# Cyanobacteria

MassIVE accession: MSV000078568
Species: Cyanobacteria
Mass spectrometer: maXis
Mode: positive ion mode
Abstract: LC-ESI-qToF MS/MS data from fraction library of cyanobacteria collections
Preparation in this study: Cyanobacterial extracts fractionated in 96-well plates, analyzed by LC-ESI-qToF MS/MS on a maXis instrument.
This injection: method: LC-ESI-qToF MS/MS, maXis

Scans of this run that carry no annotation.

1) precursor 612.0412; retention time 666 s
206.957  31, 222.983  73, 223.983  26, 224.960  25, 280.949  83, 281.948  28, 296.975  100, 297.974  30, 298.953  70, 299.953  34, 354.941  89, 355.940  28, 370.967  20, 372.948  24

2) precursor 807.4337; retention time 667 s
158.909  64, 226.869  69, 266.909  64, 267.169  90, 368.212  65, 371.099  76, 376.115  96, 385.028  68, 396.361  65, 430.772  69, 437.125  67, 525.154  100, 526.144  65, 550.190  67

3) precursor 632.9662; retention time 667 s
136.065  23, 158.903  51, 201.006  33, 216.018  23, 226.869  36, 275.100  23, 362.798  100, 430.761  51, 455.148  31, 469.757  22, 498.208  39, 631.047  25, 631.120  23, 631.228  29

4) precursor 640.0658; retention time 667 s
128.908  50, 226.869  54, 227.872  100, 235.030  50, 296.998  52, 326.121  69, 355.009  50, 467.156  52, 470.145  57, 553.138  58, 569.091  49, 636.855  64, 637.203  91, 638.173  52

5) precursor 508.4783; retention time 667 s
141.016  25, 149.085  29, 155.011  25, 226.866  37, 254.193  25, 422.124  27, 436.975  25, 437.079  29, 441.140  100, 442.143  35, 505.143  31, 505.190  40, 505.366  43, 506.357  32

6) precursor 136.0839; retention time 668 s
45.899  11, 94.062  10, 96.082  15, 106.062  16, 108.073  11, 120.082  12, 121.088  100, 122.089  41, 134.042  10, 134.094  21

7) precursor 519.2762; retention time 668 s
97.103  8, 119.095  8, 175.143  8, 194.081  8, 215.138  12, 270.318  14, 273.188  8, 327.227  7, 455.309  100, 456.325  8, 477.313  11, 517.218  9, 517.369  48, 517.547  9

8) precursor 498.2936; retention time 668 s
158.963  6, 226.949  20, 315.158  4, 329.170  3, 362.923  4, 396.294  4, 430.911  4, 455.311  100, 456.315  28, 457.314  5, 494.559  3, 495.568  14, 496.373  3, 496.573  4

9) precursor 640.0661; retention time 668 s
201.048  64, 207.102  59, 218.100  55, 242.931  50, 281.189  52, 283.264  100, 297.078  57, 300.050  50, 325.168  83, 372.257  52, 377.202  56, 401.942  60, 455.332  53, 569.313  86

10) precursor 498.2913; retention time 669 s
226.949  10, 294.938  2, 356.284  3, 396.291  3, 455.311  100, 455.387  2, 456.315  23, 457.323  4, 458.317  3, 495.565  10, 496.568  3

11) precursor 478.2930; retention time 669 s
141.166  67, 149.018  39, 150.025  37, 264.193  34, 275.161  45, 289.182  56, 307.185  42, 357.292  27, 433.333  69, 441.294  100, 475.335  41, 475.364  56, 476.299  28, 476.383  35

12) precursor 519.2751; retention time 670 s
98.986  8, 139.149  8, 270.313  22, 315.273  8, 395.153  8, 437.227  8, 441.304  17, 454.822  8, 455.308  100, 477.369  11, 504.352  9, 517.219  10, 517.364  18, 517.547  8

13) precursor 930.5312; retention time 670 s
226.948  15, 227.197  14, 271.185  18, 355.282  32, 362.930  16, 388.845  17, 396.282  30, 415.318  17, 455.311  87, 494.560  24, 495.572  16, 497.393  19, 498.388  100, 499.391  18

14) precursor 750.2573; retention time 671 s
693.352  3, 709.381  100, 710.385  54, 711.380  64, 712.381  25, 713.387  5

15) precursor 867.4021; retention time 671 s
206.059  17, 226.951  15, 296.126  14, 430.906  14, 431.253  18, 438.502  100, 439.506  57, 441.301  25, 455.313  35, 567.346  14, 581.357  17, 593.271  30, 864.561  15, 865.602  18

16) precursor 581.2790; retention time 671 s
237.119  18, 251.251  13, 271.154  13, 279.168  100, 318.281  15, 325.214  84, 326.215  39, 335.290  13, 447.903  13, 501.470  13, 578.395  16, 578.443  20, 578.654  13, 579.350  36

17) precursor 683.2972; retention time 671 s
159.117  100, 229.122  66, 253.192  59, 311.312  62, 346.120  62, 361.276  59, 371.214  74, 411.231  69, 435.225  63, 615.397  94, 680.112  67, 680.470  61, 681.239  60, 681.423  67

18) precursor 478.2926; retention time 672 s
127.145  18, 141.162  10, 149.021  22, 187.148  9, 232.169  14, 275.162  10, 289.174  10, 310.179  100, 311.180  24, 347.248  14, 422.342  21, 433.325  23, 441.290  19, 450.336  10

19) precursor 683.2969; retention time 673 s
165.014  70, 171.115  82, 251.122  92, 282.325  61, 312.310  67, 359.210  71, 405.269  58, 447.254  59, 557.314  72, 613.343  89, 680.088  61, 681.072  82, 681.402  100, 681.517  82

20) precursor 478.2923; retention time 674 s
141.160  21, 149.019  59, 159.081  29, 164.112  34, 232.166  29, 246.195  23, 310.178  100, 315.205  22, 324.208  21, 422.338  22, 441.290  87, 450.333  32, 475.300  46, 476.372  30

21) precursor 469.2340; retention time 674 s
129.986  49, 172.117  28, 265.962  100, 269.154  29, 427.287  27, 449.823  31, 466.495  69, 466.529  97, 467.235  36, 467.299  60, 467.328  58, 467.383  28, 467.495  65, 467.534  30

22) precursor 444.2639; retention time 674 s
125.094  11, 128.947  10, 149.135  10, 161.055  10, 171.109  12, 215.137  10, 218.112  11, 226.954  14, 275.112  12, 300.146  13, 311.282  12, 316.149  10, 441.294  100, 442.299  42

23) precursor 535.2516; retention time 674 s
172.117  30, 270.146  65, 455.308  100, 456.313  42, 457.322  37, 469.321  58, 470.325  30, 491.328  41, 492.343  31, 532.401  42, 533.316  38, 533.370  53, 533.486  35, 533.587  40

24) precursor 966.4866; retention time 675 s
226.947  13, 231.216  9, 247.143  13, 323.197  9, 362.931  10, 438.498  14, 439.512  11, 518.452  9, 531.393  12, 534.351  100, 535.355  43, 536.367  14, 550.386  49, 551.383  19

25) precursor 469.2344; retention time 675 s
116.049  40, 172.113  39, 265.959  88, 268.968  29, 424.444  33, 466.492  59, 466.530  100, 466.797  38, 466.832  29, 467.247  38, 467.300  69, 467.340  75, 467.500  48, 467.529  100

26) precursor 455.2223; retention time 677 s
120.965  27, 233.087  36, 345.213  100, 346.216  28, 413.265  18, 453.321  13, 453.356  11

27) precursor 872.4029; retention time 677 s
438.500  99, 439.500  32, 441.294  83, 442.297  45, 455.310  100, 456.306  34, 533.249  19, 592.270  29, 593.270  60, 594.270  20, 807.592  58, 808.594  21, 868.570  52, 869.576  40

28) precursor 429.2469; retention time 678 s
158.957  20, 193.123  16, 209.039  14, 226.948  100, 244.118  16, 293.171  13, 309.270  13, 315.229  17, 363.163  12, 411.245  13, 415.249  16, 427.282  19, 427.343  19, 429.241  25

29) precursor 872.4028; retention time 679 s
438.495  65, 441.293  96, 455.310  66, 456.315  22, 533.255  36, 592.266  24, 593.272  100, 594.277  46, 595.274  38, 807.589  93, 808.593  27, 868.573  100, 869.576  72, 870.591  29

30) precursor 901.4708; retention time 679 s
206.064  9, 226.947  10, 441.292  9, 455.309  55, 456.315  18, 457.322  9, 459.371  10, 469.324  100, 470.324  31, 605.278  15, 606.281  9, 623.281  11, 897.581  9, 899.591  12

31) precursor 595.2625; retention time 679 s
158.963  7, 191.104  4, 317.218  4, 357.129  4, 441.215  8, 455.312  4, 497.273  100, 498.283  29, 499.276  4, 525.282  6, 551.380  8, 553.336  7, 579.465  5, 593.378  5

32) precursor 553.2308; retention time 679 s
122.095  5, 209.013  5, 279.186  4, 441.208  6, 441.251  4, 442.218  4, 443.214  5, 469.807  3, 497.275  100, 498.277  23, 550.379  26, 550.622  8, 551.354  20, 551.623  6

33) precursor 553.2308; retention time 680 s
122.095  2, 265.964  2, 441.213  5, 497.277  100, 498.281  31, 499.284  5, 550.386  20, 550.631  8, 551.354  21, 551.625  3

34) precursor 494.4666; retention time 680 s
141.163  14, 154.003  10, 226.948  13, 234.188  10, 245.166  9, 275.166  12, 316.801  9, 362.920  12, 447.347  10, 455.311  100, 456.314  11, 491.290  9, 492.307  13, 492.378  11

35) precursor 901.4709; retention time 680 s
260.119  15, 315.156  15, 455.311  98, 456.312  51, 469.326  100, 470.331  65, 480.544  17, 522.587  22, 531.231  14, 550.249  21, 605.275  37, 606.285  23, 623.280  21, 897.648  23

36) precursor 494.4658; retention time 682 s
158.965  28, 172.121  20, 226.950  38, 232.164  38, 272.219  23, 275.159  25, 307.189  35, 327.217  27, 362.920  23, 395.245  21, 449.357  28, 455.311  100, 456.314  66, 492.546  40

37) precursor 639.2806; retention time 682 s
216.098  64, 239.184  60, 250.186  63, 287.146  66, 301.220  57, 362.923  57, 408.310  63, 497.338  57, 559.288  60, 570.308  57, 584.098  67, 635.503  100, 637.445  61, 637.518  59

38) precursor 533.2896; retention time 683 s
158.963  38, 219.093  36, 226.950  44, 333.323  42, 453.382  40, 469.322  100, 491.332  39, 495.300  38, 519.153  41, 530.390  58, 531.354  86, 531.372  79, 531.385  73, 531.537  44

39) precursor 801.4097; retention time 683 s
136.137  34, 158.963  35, 183.116  39, 226.947  100, 263.152  36, 300.870  40, 343.221  35, 430.905  55, 498.901  47, 523.320  51, 559.516  35, 599.463  59, 799.481  45, 799.580  75

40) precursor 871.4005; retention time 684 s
226.949  8, 363.182  6, 438.499  8, 456.311  6, 533.250  43, 534.254  13, 592.265  36, 593.271  100, 594.274  30, 595.280  8, 807.589  9, 867.567  20, 868.570  26, 869.576  9

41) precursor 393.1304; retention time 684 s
149.023  100, 155.108  41, 158.961  39, 183.113  43, 221.119  43, 226.956  100, 260.714  46, 346.241  39, 390.255  45, 390.369  40, 391.205  41, 391.246  44, 391.273  42, 391.316  64

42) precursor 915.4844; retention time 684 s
316.157  8, 469.325  100, 470.327  37, 537.251  6, 538.260  11, 539.246  9, 551.258  20, 552.271  12, 565.241  10, 621.269  6, 622.264  10, 639.275  11, 640.277  7, 830.579  6

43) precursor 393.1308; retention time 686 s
90.977  72, 149.022  71, 150.024  86, 197.132  83, 241.019  98, 281.170  78, 303.310  88, 312.296  78, 323.020  91, 353.201  100, 362.392  79, 376.335  72, 390.191  72, 391.176  83

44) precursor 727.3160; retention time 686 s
153.091  39, 226.951  46, 281.063  46, 294.938  55, 330.812  49, 427.230  57, 485.347  43, 537.529  40, 613.542  46, 657.355  45, 663.419  43, 685.444  100, 725.447  43, 725.529  53

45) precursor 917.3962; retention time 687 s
469.328  100, 470.334  51, 471.339  23, 537.255  7, 538.255  7, 547.231  6, 551.266  49, 552.272  47, 565.248  20, 621.278  9, 639.279  24, 640.282  16, 830.574  10, 899.568  6

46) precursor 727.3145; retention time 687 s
259.165  49, 278.993  55, 287.239  54, 425.274  56, 446.297  50, 466.840  61, 593.419  66, 656.469  54, 685.434  100, 686.431  88, 687.411  62, 724.507  63, 725.148  57, 725.522  74

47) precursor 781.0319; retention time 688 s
158.964  36, 342.014  40, 355.072  100, 357.062  44, 358.060  39, 359.028  63, 371.099  56, 372.106  58, 373.099  63, 422.239  37, 446.128  49, 447.116  36, 448.126  44, 777.558  44

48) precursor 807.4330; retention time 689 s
189.089  32, 189.127  38, 226.950  49, 258.104  38, 359.236  36, 371.103  36, 392.272  33, 429.079  39, 523.328  76, 524.326  53, 526.373  33, 803.150  36, 804.267  89, 805.260  100

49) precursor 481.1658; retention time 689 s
171.060  18, 187.145  21, 205.098  20, 232.167  100, 246.181  22, 422.344  68, 423.336  21, 424.335  19, 433.318  25, 439.291  30, 441.292  68, 442.305  60, 450.336  33, 451.342  19

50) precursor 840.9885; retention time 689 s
156.139  32, 200.958  33, 226.950  100, 233.115  29, 299.059  33, 355.064  36, 430.918  45, 490.062  36, 566.886  31, 581.104  37, 702.858  44, 837.585  81, 838.542  32, 839.183  37

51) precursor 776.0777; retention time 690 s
223.059  40, 266.998  23, 281.049  47, 285.009  20, 297.082  24, 299.061  24, 355.072  56, 359.027  27, 371.098  100, 372.101  54, 373.100  22, 429.083  39, 445.119  39, 503.107  37

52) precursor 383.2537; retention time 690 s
97.063  71, 109.060  68, 111.116  100, 145.105  39, 171.117  44, 245.070  45, 257.199  39, 273.024  38, 315.104  38, 340.197  37, 343.227  42, 364.261  37, 380.336  41, 383.254  47

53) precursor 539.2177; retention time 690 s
215.168  21, 226.951  45, 316.182  19, 375.107  20, 399.171  35, 458.940  25, 469.327  100, 470.326  48, 471.333  41, 536.326  20, 536.384  21, 536.568  28, 536.608  27, 537.390  26

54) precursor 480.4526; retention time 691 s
144.076  21, 151.152  22, 158.966  24, 220.209  28, 248.200  25, 249.208  22, 270.338  20, 395.138  21, 423.338  27, 436.354  26, 441.296  100, 442.299  37, 450.351  31, 451.336  24

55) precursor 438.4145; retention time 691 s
186.229  80, 214.044  66, 214.249  100, 218.113  68, 235.170  61, 280.156  62, 343.150  58, 371.158  59, 376.192  63, 392.252  57, 394.288  61, 397.345  91, 399.191  63, 435.337  59

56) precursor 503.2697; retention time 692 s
159.102  16, 184.893  23, 212.179  16, 225.075  100, 226.077  18, 228.953  33, 320.902  18, 368.069  27, 368.975  18, 411.280  17, 437.239  24, 472.431  24, 501.296  23, 501.384  19

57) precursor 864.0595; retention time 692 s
226.951  62, 295.130  61, 327.194  47, 371.097  53, 380.230  51, 396.259  41, 413.260  56, 415.212  44, 424.470  39, 815.587  49, 835.561  43, 859.537  72, 860.544  100, 861.544  41

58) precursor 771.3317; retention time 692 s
158.962  57, 226.952  59, 277.137  37, 294.935  37, 314.179  37, 361.200  39, 362.932  71, 371.095  49, 430.912  45, 431.907  46, 566.886  100, 634.879  37, 768.628  43, 769.524  41

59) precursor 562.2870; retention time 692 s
158.967  17, 201.088  8, 226.947  14, 251.046  37, 268.307  9, 347.258  8, 362.921  11, 377.186  100, 378.196  19, 517.345  22, 518.344  22, 529.314  9, 559.415  12, 560.399  16

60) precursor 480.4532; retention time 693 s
150.029  44, 201.170  42, 229.157  38, 240.262  36, 259.163  35, 279.198  42, 289.214  35, 433.379  48, 441.291  98, 442.299  43, 464.340  34, 466.392  34, 477.502  55, 478.363  100
